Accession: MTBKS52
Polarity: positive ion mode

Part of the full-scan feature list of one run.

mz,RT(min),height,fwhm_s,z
617.100,4.29,1.1e2,4,-
480.186,4.34,1.3e3,3,1
179.066,4.38,1.9e2,3,-
757.133,4.39,3.2e3,3,1
105.037,4.39,9.5e1,3,-
788.144,4.41,4.6e3,3,1
626.132,4.41,4.2e3,3,1
1411.239,4.41,1.5e2,2,1
1573.249,4.41,1.4e2,2,1
841.048,4.41,8.8e1,4,1
482.202,4.42,1.1e3,3,1
463.090,4.42,2.0e2,3,-
819.121,4.42,1.4e2,4,-
678.029,4.42,1.1e2,4,-
679.038,4.43,8.9e1,5,-
535.104,4.45,1.0e3,3,1
480.187,4.46,1.3e3,3,1
158.961,4.47,8.7e1,22,-
579.124,4.48,3.9e2,4,1
611.114,4.49,1.1e2,14,1
496.187,4.49,9.6e1,3,-
482.204,4.50,6.4e2,3,1
801.155,4.51,2.2e2,3,1
683.089,4.52,1.3e3,3,1
653.086,4.52,1.7e2,3,-
279.156,4.54,1.5e2,3,-
595.120,4.55,7.4e2,4,1
433.086,4.56,4.5e2,3,-
757.133,4.57,2.9e3,3,1
819.126,4.59,1.2e2,3,1
787.139,4.60,3.2e3,3,1
582.113,4.62,1.6e2,3,-
339.053,4.63,4.2e2,3,-
503.156,4.65,3.4e2,4,1
669.112,4.65,2.7e2,3,-
593.104,4.66,4.2e2,4,1
577.110,4.67,8.8e1,6,-
147.043,4.68,3.4e2,3,1
165.053,4.68,8.4e1,3,-
463.091,4.71,7.8e2,4,1
449.068,4.73,2.6e3,2,-
450.080,4.73,8.3e2,3,1
448.074,4.74,1.2e2,4,-
287.042,4.74,1.2e2,4,-
655.135,4.74,1.4e2,3,-
479.085,4.76,8.1e2,3,1
321.044,4.76,2.6e2,3,-
595.123,4.76,1.4e2,12,-
577.114,4.79,1.2e2,5,1
147.044,4.84,1.4e2,3,-
855.069,4.84,1.0e2,4,1
802.153,4.85,8.6e3,3,1
1601.276,4.85,1.7e2,3,-
823.133,4.85,1.1e2,5,-
854.062,4.85,9.4e1,4,-
1603.284,4.85,8.6e1,3,-
741.140,4.86,1.4e3,3,1
331.063,4.86,6.4e2,3,1
742.144,4.86,6.0e2,3,1
1571.261,4.86,9.7e1,3,-
493.099,4.87,6.5e2,3,1
771.125,4.88,1.1e4,2,-
772.150,4.88,5.6e3,3,1
825.074,4.88,1.2e2,4,-
824.079,4.88,1.1e2,3,-
385.108,4.90,1.1e2,3,-
655.136,4.91,4.8e2,3,1
347.059,4.91,1.5e2,3,-
509.097,4.91,9.5e1,2,-
595.117,4.92,1.2e2,7,-
301.062,4.92,1.1e2,2,-
207.061,4.95,8.5e1,4,-
579.128,4.96,5.6e2,3,1
671.140,4.99,1.1e2,6,-
510.195,5.01,1.1e2,4,-
639.140,5.03,3.6e3,4,1
209.148,5.03,1.1e2,3,-
371.187,5.03,1.1e2,3,-
569.272,5.03,9.3e1,3,-
609.133,5.06,1.3e3,3,-
577.113,5.09,1.2e3,5,1
577.109,5.10,1.2e3,4,1
625.128,5.12,8.2e2,3,-
317.016,5.12,1.4e2,5,1
741.143,5.12,2.1e2,3,-
742.157,5.12,9.1e1,3,-
595.123,5.13,3.9e2,5,-
569.146,5.13,1.2e2,4,-
595.119,5.14,3.8e2,3,-
787.142,5.14,2.3e2,3,1
191.138,5.14,1.4e2,3,-
801.154,5.15,5.2e2,3,1
771.149,5.16,4.6e2,4,1
639.138,5.18,1.3e2,4,-
433.085,5.20,5.4e2,4,1
353.068,5.23,4.5e2,3,-
859.118,5.25,1.6e3,3,1
829.114,5.28,1.3e2,4,1
1038.081,5.29,1.6e2,4,1
493.074,5.29,4.8e3,2,-
